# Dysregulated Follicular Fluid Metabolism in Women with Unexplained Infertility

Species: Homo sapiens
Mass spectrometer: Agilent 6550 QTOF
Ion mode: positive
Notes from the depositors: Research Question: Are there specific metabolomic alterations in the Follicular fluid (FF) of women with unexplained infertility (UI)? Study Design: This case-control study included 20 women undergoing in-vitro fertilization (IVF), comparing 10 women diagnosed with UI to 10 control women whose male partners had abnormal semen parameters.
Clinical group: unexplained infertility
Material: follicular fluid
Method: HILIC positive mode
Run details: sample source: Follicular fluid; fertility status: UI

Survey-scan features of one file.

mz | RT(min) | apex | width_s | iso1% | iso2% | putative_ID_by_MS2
282.116 | 8.03 | 4.7e4 | 36 | - | - |
240.085 | 8.03 | 2.0e4 | 49 | 16 | - |
515.133 | 8.03 | 1.9e4 | 25 | - | - |
220.116 | 8.08 | 4.1e4 | 22 | - | - |
324.127 | 8.08 | 2.5e4 | 30 | - | - |
326.141 | 8.14 | 4.2e4 | 18 | - | - |
194.065 | 8.14 | 3.7e4 | 14 | - | - |
617.165 | 8.27 | 4.5e4 | 43 | 20 | - |
601.191 | 8.27 | 4.1e4 | 36 | 21 | - |
157.060 | 8.34 | 6.6e4 | 23 | 8 | - |
127.049 | 8.34 | 3.4e4 | 18 | - | - |
111.053 | 8.34 | 2.2e4 | 23 | - | - |
705.181 | 8.40 | 7.4e4 | 26 | 24 | 13 |
428.173 | 8.40 | 7.1e4 | 23 | 18 | 5 |
689.206 | 8.40 | 6.0e4 | 26 | 24 | 9 |
684.251 | 8.40 | 5.2e4 | 23 | 24 | - |
328.104 | 8.40 | 4.9e4 | 26 | 16 | - |
198.086 | 8.46 | 3.1e5 | 15 | 9 | - | N-Acetylhistidine, C8H11N3O3 [M+H]+
110.070 | 8.46 | 6.2e4 | 15 | - | - |
156.075 | 8.46 | 2.3e4 | 15 | - | - |
303.067 | 8.73 | 4.4e4 | 24 | 11 | - |
319.040 | 8.73 | 3.7e4 | 24 | - | - |
846.302 | 8.73 | 3.6e4 | 16 | 33 | - |
867.232 | 8.73 | 3.1e4 | 16 | 31 | - |
326.108 | 8.73 | 3.0e4 | 20 | - | - |
263.074 | 8.73 | 3.0e4 | 24 | - | - |
851.257 | 8.73 | 2.7e4 | 16 | 31 | - |
356.117 | 8.87 | 3.6e5 | 16 | 11 | 2 |
124.038 | 8.87 | 4.4e4 | 35 | 7 | - |
338.106 | 8.87 | 4.1e4 | 16 | - | - |
292.100 | 8.92 | 3.1e4 | 28 | - | - |
310.112 | 8.92 | 2.0e4 | 36 | - | - |
246.095 | 9.05 | 4.3e4 | 23 | - | - |
265.141 | 9.13 | 8.4e4 | 20 | 15 | - |
483.159 | 9.13 | 5.4e4 | 15 | 21 | 9 |
467.185 | 9.13 | 4.8e4 | 15 | 23 | - |
462.232 | 9.13 | 2.5e4 | 24 | 23 | - |
609.276 | 9.13 | 2.4e4 | 211 | - | - | C33H41N2O9+
252.089 | 9.25 | 1.4e5 | 19 | 10 | - |
188.090 | 9.25 | 3.5e4 | 19 | 11 | - |
152.069 | 9.33 | 6.9e4 | 19 | - | - |
234.078 | 9.33 | 3.3e4 | 19 | - | - |
170.080 | 9.33 | 2.3e4 | 19 | - | - |
361.092 | 9.44 | 5.9e4 | 49 | 22 | - |
293.104 | 9.52 | 9.2e4 | 34 | 15 | - |
159.046 | 9.57 | 4.7e5 | 41 | 10 | 3 |
251.033 | 9.57 | 4.7e4 | 220 | 11 | 11 |
295.128 | 9.57 | 3.3e4 | 101 | - | - |
341.302 | 9.57 | 2.1e4 | 30 | 23 | - |
313.271 | 9.57 | 2.0e4 | 30 | 19 | - |
135.010 | 9.63 | 2.2e5 | 41 | 6 | - |
177.056 | 9.63 | 1.3e5 | 41 | 12 | - |
137.025 | 9.63 | 1.1e5 | 49 | 8 | 4 |
131.014 | 9.63 | 3.5e4 | 45 | 8 | - |
120.010 | 9.63 | 2.5e4 | 45 | - | - |
121.032 | 9.63 | 2.0e4 | 53 | - | - |
116.999 | 9.71 | 4.5e4 | 41 | 8 | - |
235.060 | 9.76 | 5.2e5 | 304 | 10 | - |
226.106 | 9.76 | 5.3e4 | 18 | - | - |
455.116 | 9.89 | 6.7e4 | 115 | 21 | 9 |
204.067 | 9.94 | 6.3e4 | 287 | - | - |
180.064 | 9.94 | 5.1e4 | 38 | - | - |
471.089 | 9.94 | 3.0e4 | 126 | 29 | 16 |
176.090 | 9.94 | 2.1e4 | 27 | - | - |
250.985 | 9.94 | 2.0e4 | 92 | - | - |
197.046 | 10.00 | 3.0e4 | 35 | - | - |
174.076 | 10.00 | 2.6e4 | 31 | 16 | - |
240.123 | 10.08 | 3.5e4 | 47 | - | - |
570.214 | 10.13 | 2.1e4 | 20 | 31 | - | C26H36NO13+
575.169 | 10.20 | 4.1e4 | 20 | 28 | - |
591.143 | 10.20 | 3.5e4 | 20 | 26 | - |
373.125 | 10.20 | 2.4e4 | 20 | 21 | - |
198.074 | 10.20 | 2.4e4 | 19 | - | - |
242.100 | 10.27 | 5.0e4 | 23 | 14 | - |
168.064 | 10.33 | 9.7e4 | 20 | 9 | - |
398.128 | 10.33 | 2.5e4 | 23 | 17 | - |
200.090 | 10.53 | 3.9e4 | 27 | - | - |
347.129 | 10.59 | 4.3e4 | 31 | 15 | - |
144.064 | 10.59 | 3.7e4 | 27 | - | - |
363.100 | 10.59 | 1.9e4 | 31 | - | - |
208.062 | 10.59 | 1.9e4 | 24 | - | - |
246.095 | 10.67 | 3.4e4 | 24 | - | - |
286.088 | 10.67 | 3.1e4 | 24 | - | - |
243.082 | 10.72 | 4.7e4 | 27 | - | - |
332.204 | 10.72 | 3.4e4 | 16 | - | - |
330.189 | 10.86 | 2.0e5 | 19 | 16 | - | C16H28NO6+
256.116 | 10.86 | 5.2e4 | 15 | - | - |
142.086 | 10.86 | 2.9e4 | 15 | - | - |
317.119 | 10.91 | 1.9e5 | 22 | 13 | 3 |
312.163 | 10.91 | 3.7e4 | 22 | 14 | - |
398.128 | 10.91 | 2.7e4 | 18 | 19 | - |
295.131 | 10.91 | 2.3e4 | 61 | - | - |
349.086 | 11.03 | 5.1e4 | 21 | 14 | - |
184.059 | 11.03 | 3.8e4 | 21 | 10 | - |
211.065 | 11.09 | 8.5e4 | 35 | 10 | - |
139.049 | 11.09 | 6.5e4 | 26 | 7 | - | C6H7N2O2+
172.059 | 11.09 | 6.3e4 | 21 | 11 | - |
154.048 | 11.15 | 8.6e4 | 22 | 8 | - |
286.128 | 11.15 | 2.3e4 | 22 | - | - |
182.080 | 11.21 | 6.4e4 | 21 | 10 | - |
